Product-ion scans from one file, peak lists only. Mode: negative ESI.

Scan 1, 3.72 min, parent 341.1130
data = [(73.0343, 5), (101.0568, 5), (203.1439, 7), (221.2531, 6), (265.1441, 100), (283.1552, 22), (320.8557, 6)]

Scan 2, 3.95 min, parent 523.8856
data = [(126.9036, 100)]

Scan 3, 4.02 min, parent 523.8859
data = [(126.9036, 100), (215.0564, 3)]

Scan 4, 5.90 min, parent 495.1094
data = [(51.9524, 29), (54.9987, 25), (126.9938, 100), (143.9646, 30), (186.1003, 29)]

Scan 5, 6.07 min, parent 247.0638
data = [(116.9270, 27), (126.9043, 25), (204.0568, 100), (247.0649, 82)]
